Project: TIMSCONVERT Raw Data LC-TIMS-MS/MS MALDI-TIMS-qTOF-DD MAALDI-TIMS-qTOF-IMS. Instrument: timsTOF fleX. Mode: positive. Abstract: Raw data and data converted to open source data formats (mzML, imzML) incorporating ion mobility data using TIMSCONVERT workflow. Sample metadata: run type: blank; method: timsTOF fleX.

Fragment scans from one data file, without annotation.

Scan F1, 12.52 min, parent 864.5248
105.070 <100> | 864.525 <75>
105.072 <64> | 133.089 <59>
864.521 <37> | 513.268 <35>
165.090 <32> | 101.061 <32>
133.091 <31> | 765.531 <29>
441.243 <28> | 756.116 <28>
199.133 <26> | 125.063 <26>
133.087 <25> | 649.507 <25>
651.453 <24> | 197.136 <24>

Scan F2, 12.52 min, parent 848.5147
848.523 <100> | 105.072 <94>
848.519 <92> | 105.070 <58>
848.514 <35> | 147.082 <34>
105.069 <31> | 848.510 <28>
133.089 <25> | 121.066 <17>
848.505 <17> | 177.117 <15>
373.219 <14> | 121.068 <14>
353.220 <13> | 147.080 <13>
106.077 <13> | 399.948 <13>

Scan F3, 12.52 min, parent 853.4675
853.470 <100> | 853.479 <77>
697.202 <8> | 851.430 <6>
819.300 <6> | 817.293 <4>
719.475 <4> | 851.532 <4>
133.089 <4> | 849.656 <1>

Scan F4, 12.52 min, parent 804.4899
804.491 <100> | 105.072 <84>
133.087 <73> | 804.500 <48>
804.495 <44> | 804.486 <35>
105.069 <30> | 804.482 <27>
225.124 <27> | 132.090 <24>
147.082 <24> | 106.074 <23>
583.227 <23> | 122.068 <19>
269.159 <18> | 768.415 <18>
118.057 <18> | 788.458 <18>

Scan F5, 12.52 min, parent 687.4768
687.480 <100> | 687.476 <55>
687.484 <46> | 118.968 <14>
109.108 <13> | 685.907 <12>
217.105 <11> | 685.526 <10>
383.241 <10> | 411.345 <10>
685.563 <9> | 441.323 <9>
95.090 <9> | 311.301 <9>
484.369 <8> | 228.131 <8>
398.227 <8> | 133.089 <8>

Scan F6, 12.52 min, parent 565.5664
565.568 <100> | 327.339 <8>
310.312 <5> | 299.307 <5>
281.299 <4> | 282.281 <4>
309.327 <4> | 311.318 <4>
310.323 <3> | 309.336 <3>
309.322 <2> | 282.275 <2>
109.106 <2> | 470.976 <2>
471.092 <2> | 475.031 <1>
300.308 <1> | 508.393 <1>

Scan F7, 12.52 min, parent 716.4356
105.070 <100> | 716.443 <99>
716.435 <66> | 716.439 <61>
105.072 <52> | 133.085 <23>
716.431 <22> | 105.069 <20>
225.134 <18> | 133.087 <17>
165.096 <15> | 309.191 <14>
177.115 <13> | 106.075 <13>
597.383 <12> | 700.410 <12>
701.418 <12> | 134.090 <11>

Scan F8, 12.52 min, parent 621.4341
621.436 <100> | 621.432 <70>
621.440 <48> | 621.428 <23>
95.087 <12> | 601.504 <10>
99.085 <9> | 99.084 <8>
502.099 <8> | 97.099 <7>
201.107 <7> | 194.090 <6>
619.464 <6> | 107.970 <4>
617.974 <2>

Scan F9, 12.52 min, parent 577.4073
577.411 <100> | 577.414 <26>
577.407 <19> | 102.132 <4>
398.341 <4> | 233.157 <4>
102.130 <3> | 195.100 <3>
109.104 <3> | 478.305 <3>
539.082 <3> | 133.089 <2>
139.009 <2> | 575.434 <2>
398.347 <2> | 130.159 <1>
492.394 <1>

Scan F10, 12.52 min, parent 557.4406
557.442 <100> | 557.438 <39>
557.435 <26> | 557.446 <18>
125.098 <10> | 102.093 <9>
517.250 <9> | 555.418 <7>
230.248 <7> | 315.177 <7>
383.318 <7> | 474.339 <7>
440.901 <6> | 435.424 <6>
500.277 <6> | 555.388 <6>
119.087 <6> | 149.136 <5>

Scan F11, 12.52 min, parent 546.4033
546.409 <100> | 209.118 <86>
147.121 <72> | 98.920 <69>
337.318 <58> | 111.116 <53>
321.178 <53> | 467.207 <42>
488.094 <36> | 544.397 <36>
449.397 <25> | 505.294 <22>
485.107 <21>

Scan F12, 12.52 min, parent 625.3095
625.314 <100> | 625.318 <45>
455.241 <30> | 625.310 <25>
625.303 <19> | 411.220 <10>
623.316 <9> | 469.173 <8>
142.942 <8> | 125.100 <8>
611.380 <8> | 611.353 <8>
457.270 <8> | 623.324 <7>
142.943 <7> | 147.080 <7>
425.160 <6> | 455.244 <6>

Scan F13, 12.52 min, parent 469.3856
469.392 <100> | 452.410 <15>
432.395 <8> | 440.410 <7>
405.348 <6> | 111.083 <5>
427.150 <4> | 433.411 <4>
453.399 <2>

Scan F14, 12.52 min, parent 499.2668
499.270 <100> | 499.273 <51>
499.266 <27> | 142.940 <16>
142.942 <4> | 155.033 <4>
107.015 <3> | 125.937 <3>
481.376 <3> | 101.071 <3>
102.092 <3> | 142.938 <3>
401.181 <3> | 102.093 <3>
399.253 <3> | 142.943 <2>
383.166 <2> | 399.256 <2>

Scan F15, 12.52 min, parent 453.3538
453.355 <100> | 453.358 <94>
414.276 <24> | 239.150 <21>
207.124 <17> | 151.100 <14>
239.140 <14> | 413.093 <10>
187.055 <9> | 361.344 <9>
375.353 <9> | 413.097 <8>
394.305 <7> | 239.160 <6>
413.260 <2> | 436.265 <2>

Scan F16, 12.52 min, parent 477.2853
397.332 <100> | 397.329 <45>
397.335 <26> | 398.335 <19>
477.290 <12> | 398.331 <7>
398.338 <6> | 398.341 <6>
399.338 <4> | 398.350 <4>

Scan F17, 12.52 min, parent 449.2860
449.293 <100> | 449.286 <51>
449.289 <22> | 370.300 <5>
139.074 <4> | 95.050 <4>
142.062 <4> | 111.049 <3>
156.076 <3> | 142.061 <3>
129.090 <3> | 216.204 <3>
367.192 <3>

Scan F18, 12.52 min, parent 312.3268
312.331 <100> | 312.328 <45>
312.322 <32> | 312.325 <22>
100.090 <9> | 268.304 <5>
297.279 <2>

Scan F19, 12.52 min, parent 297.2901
128.105 <100> | 297.290 <93>
186.228 <85> | 280.272 <64>
128.108 <58> | 297.293 <57>
256.274 <52>

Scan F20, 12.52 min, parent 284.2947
284.297 <100> | 116.144 <7>
100.077 <6>

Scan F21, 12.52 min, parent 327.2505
327.253 <100> | 327.250 <29>
95.087 <11> | 128.065 <8>
228.141 <7> | 133.105 <7>

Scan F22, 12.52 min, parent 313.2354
313.239 <100> | 313.236 <75>
107.090 <4> | 206.199 <3>
199.970 <3> | 272.136 <2>

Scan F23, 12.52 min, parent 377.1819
377.180 <100> | 377.183 <84>
377.177 <36> | 116.054 <24>
148.982 <21> | 305.062 <19>
303.141 <15> | 199.097 <11>

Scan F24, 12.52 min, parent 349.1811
136.974 <100> | 181.953 <68>
107.970 <65> | 132.093 <63>

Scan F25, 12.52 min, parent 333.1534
333.154 <100> | 333.151 <62>
333.157 <48> | 107.968 <7>
107.991 <6> | 201.946 <6>
259.117 <6> | 257.913 <5>
292.957 <5> | 165.926 <4>
259.120 <3> | 98.985 <2>

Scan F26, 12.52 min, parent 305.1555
305.159 <100> | 305.156 <40>
184.887 <7> | 201.053 <7>
138.912 <6> | 269.143 <6>
282.291 <5>

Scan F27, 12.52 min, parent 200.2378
200.238 <100> | 200.241 <99>
116.144 <10> | 116.146 <6>
117.147 <1> | 117.149 <1>
117.151 <1>

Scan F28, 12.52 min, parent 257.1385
257.137 <100> | 257.142 <21>
133.176 <4>

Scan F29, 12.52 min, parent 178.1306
178.134 <100> | 123.095 <16>
108.069 <15> | 109.012 <12>
135.093 <12> | 106.067 <10>
96.055 <9> | 109.090 <9>
151.057 <8> | 162.099 <8>
133.078 <8> | 135.094 <7>
121.078 <7> | 149.109 <7>

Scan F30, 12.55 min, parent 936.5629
133.087 <100> | 133.089 <92>
105.072 <76> | 105.070 <54>
936.574 <54> | 177.117 <30>
936.569 <20> | 105.074 <19>
117.091 <18> | 177.115 <17>
252.157 <16> | 394.226 <15>
133.091 <15> | 147.082 <15>
239.169 <14> | 386.965 <14>
934.515 <14> | 157.104 <13>

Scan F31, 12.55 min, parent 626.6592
626.667 <100> | 626.655 <58>
626.663 <43> | 626.659 <26>
624.639 <5>

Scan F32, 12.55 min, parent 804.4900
105.070 <100> | 804.495 <69>
804.491 <45> | 804.486 <42>
133.087 <32> | 105.074 <29>
804.482 <24> | 105.072 <24>
133.089 <20> | 131.086 <18>
131.087 <13> | 804.500 <12>
147.084 <11> | 683.397 <9>
787.460 <9> | 149.100 <8>
121.064 <7> | 222.144 <7>

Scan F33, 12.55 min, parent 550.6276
550.631 <100> | 550.635 <37>
550.628 <28> | 550.605 <1>
550.550 <1> | 550.264 <1>
550.668 <1> | 549.597 <1>

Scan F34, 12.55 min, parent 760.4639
760.463 <100> | 105.072 <83>
105.070 <77> | 760.455 <46>
760.459 <46> | 760.472 <45>
105.074 <38> | 760.468 <38>
105.069 <32> | 133.089 <21>
149.098 <18> | 147.082 <17>
743.438 <14> | 106.074 <13>
309.194 <13> | 121.066 <12>
121.068 <11> | 201.147 <11>

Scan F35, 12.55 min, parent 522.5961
522.608 <100> | 522.600 <75>
522.604 <46> | 522.593 <45>
522.597 <29> | 522.582 <11>
522.763 <5>

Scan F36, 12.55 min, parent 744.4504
105.072 <100> | 744.446 <64>
744.451 <62> | 105.074 <43>
131.091 <29> | 177.115 <29>
744.459 <28> | 121.068 <25>
147.080 <24> | 134.090 <24>
106.074 <24> | 149.096 <23>
744.455 <23> | 121.074 <23>
727.419 <22> | 117.091 <22>
133.087 <22> | 121.069 <20>

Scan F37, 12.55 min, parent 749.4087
749.409 <100> | 749.417 <32>
515.246 <23> | 101.061 <22>
749.400 <22> | 749.413 <21>
747.455 <21> | 738.409 <18>
744.455 <16> | 744.464 <16>
121.066 <15> | 744.451 <15>
747.463 <15> | 105.072 <15>
467.071 <15> | 745.460 <15>
744.446 <14> | 121.064 <14>

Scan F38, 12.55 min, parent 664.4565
101.061 <100> | 664.465 <90>
664.461 <52> | 664.457 <44>
173.121 <30> | 173.118 <26>
217.184 <25> | 650.538 <25>
505.415 <23> | 147.080 <23>
564.399 <23> | 441.300 <21>
506.424 <21> | 547.022 <21>
121.068 <21> | 648.448 <21>
101.063 <21> | 589.422 <20>

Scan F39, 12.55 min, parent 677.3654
677.371 <100> | 677.375 <69>
677.362 <49> | 677.366 <35>
677.358 <24> | 551.321 <16>
673.448 <16> | 559.126 <13>
177.115 <12> | 221.142 <12>
105.070 <12> | 122.071 <11>
127.039 <11> | 499.273 <11>
153.050 <11> | 477.286 <11>
142.064 <10> | 672.403 <10>

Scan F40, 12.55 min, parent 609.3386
609.342 <100> | 609.346 <21>
609.374 <1> | 609.307 <1>

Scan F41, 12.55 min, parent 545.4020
545.408 <100> | 545.401 <47>
530.382 <25> | 529.374 <24>
545.404 <23> | 459.388 <21>
529.378 <21> | 197.080 <21>
291.240 <18> | 103.039 <16>
529.381 <15> | 543.439 <15>
406.341 <13> | 263.168 <13>
529.370 <13> | 498.387 <12>
405.246 <9> | 431.239 <7>

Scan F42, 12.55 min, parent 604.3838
604.387 <100> | 177.129 <43>
263.168 <41> | 121.068 <31>
163.078 <25> | 208.105 <21>
264.171 <17> | 532.305 <16>
207.103 <13> | 207.108 <12>
476.241 <11> | 121.064 <10>
475.234 <10> | 531.296 <9>
313.166 <9> | 315.166 <9>
602.388 <7> | 176.915 <7>

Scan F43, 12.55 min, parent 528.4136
528.411 <100> | 528.415 <53>
371.225 <43> | 528.407 <39>
511.387 <36> | 411.220 <27>
511.390 <26> | 512.391 <26>
511.397 <26> | 472.208 <23>
371.234 <23> | 411.223 <23>
367.192 <22> | 135.082 <21>
163.110 <21> | 511.394 <20>
177.117 <20> | 135.109 <19>

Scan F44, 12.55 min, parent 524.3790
101.061 <100> | 173.118 <100>
101.060 <72> | 173.121 <40>
455.244 <37> | 101.063 <33>
173.116 <32> | 455.248 <30>
173.123 <26> | 511.387 <24>
101.058 <22> | 174.120 <20>
367.202 <19> | 321.003 <18>
146.129 <17> | 145.126 <16>
101.066 <15> | 145.123 <14>

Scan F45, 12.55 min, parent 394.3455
394.348 <100> | 134.099 <53>
134.097 <20> | 394.345 <16>
323.258 <3> | 135.104 <3>
135.102 <3> | 322.258 <2>

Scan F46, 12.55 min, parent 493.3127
493.317 <100> | 493.313 <67>
196.861 <7> | 155.069 <6>
215.091 <6> | 225.131 <4>
112.049 <4> | 452.168 <4>
112.052 <4> | 200.109 <4>
427.196 <3> | 126.068 <3>
433.257 <3> | 331.958 <3>
155.070 <3> | 430.213 <3>
98.036 <3> | 141.053 <3>

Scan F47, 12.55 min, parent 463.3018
463.304 <100> | 463.308 <42>
351.974 <15> | 445.259 <14>
111.046 <11> | 157.128 <6>

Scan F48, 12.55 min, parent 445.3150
445.316 <100> | 445.319 <49>
445.312 <27> | 399.243 <7>
403.035 <5> | 399.250 <5>
247.096 <4> | 377.213 <4>
399.259 <3>

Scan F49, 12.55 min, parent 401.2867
401.289 <100> | 401.292 <84>
401.286 <26> | 299.165 <9>
199.073 <5> | 117.091 <4>
226.093 <4> | 300.166 <4>
101.099 <4> | 199.080 <4>
201.080 <4> | 217.119 <4>
300.161 <4> | 98.986 <4>
244.107 <3> | 300.171 <2>
315.197 <2> | 299.168 <2>

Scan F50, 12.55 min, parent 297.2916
297.295 <100> | 297.290 <85>
186.219 <80> | 186.228 <76>
200.236 <69> | 253.053 <58>
279.236 <57> | 254.292 <56>
120.082 <46> | 233.231 <37>
237.260 <32>

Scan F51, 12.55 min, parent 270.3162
270.319 <100> | 270.317 <14>
186.224 <2> | 186.226 <1>

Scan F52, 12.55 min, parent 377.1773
377.180 <100> | 377.183 <61>
377.177 <34> | 377.173 <15>
116.054 <14> | 107.968 <7>
109.048 <7> | 130.033 <5>
167.015 <3>

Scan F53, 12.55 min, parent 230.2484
230.251 <100> | 198.803 <13>
212.242 <10> | 212.238 <7>

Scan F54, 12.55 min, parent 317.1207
317.122 <100> | 317.124 <64>
317.119 <42> | 233.857 <40>
235.855 <30> | 111.023 <23>
118.969 <22> | 244.927 <22>
235.857 <21> | 317.116 <21>
253.869 <17> | 133.932 <16>
233.859 <15> | 251.871 <10>
152.107 <7>

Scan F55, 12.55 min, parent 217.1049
217.107 <100> | 217.105 <94>
217.109 <85> | 216.621 <5>

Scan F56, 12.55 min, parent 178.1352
178.136 <100> | 178.134 <34>
178.138 <24> | 135.093 <13>
178.132 <13> | 133.076 <13>
107.075 <12> | 123.091 <9>
133.103 <8> | 108.082 <7>
121.081 <7> | 139.121 <7>
95.061 <7> | 108.077 <7>
151.076 <7> | 151.033 <7>
105.072 <6> | 97.077 <6>

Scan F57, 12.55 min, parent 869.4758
867.478 <100> | 869.476 <77>
869.467 <52> | 571.192 <29>
709.464 <29> | 867.497 <26>
867.567 <20> | 702.494 <18>
804.168 <16> | 354.278 <14>
644.526 <9> | 701.489 <9>
867.972 <4>

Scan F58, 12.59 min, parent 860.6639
200.243 <100> | 860.673 <54>
200.241 <49> | 200.236 <34>
150.140 <34> | 141.167 <30>
211.180 <28> | 133.091 <27>
133.087 <25> | 858.676 <25>
860.659 <24> | 846.655 <23>
707.521 <21> | 860.668 <21>
133.089 <19> | 205.043 <18>
858.602 <18> | 858.690 <18>

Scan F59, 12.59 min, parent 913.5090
913.509 <100> | 913.518 <52>
913.514 <49> | 913.504 <26>
911.509 <22> | 911.494 <17>
913.499 <17> | 911.504 <15>
283.264 <11> | 688.471 <11>
847.391 <10> | 200.140 <10>
130.161 <9> | 911.480 <9>
749.526 <9> | 911.614 <8>
314.191 <7> | 911.676 <7>

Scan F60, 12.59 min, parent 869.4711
867.460 <100> | 867.478 <78>
106.075 <74> | 867.469 <68>
703.483 <64> | 869.471 <57>
239.169 <49> | 863.564 <37>
700.477 <32> | 708.467 <18>
867.539 <18> | 514.382 <17>
866.617 <15> | 647.973 <14>
643.524 <8> | 256.823 <6>
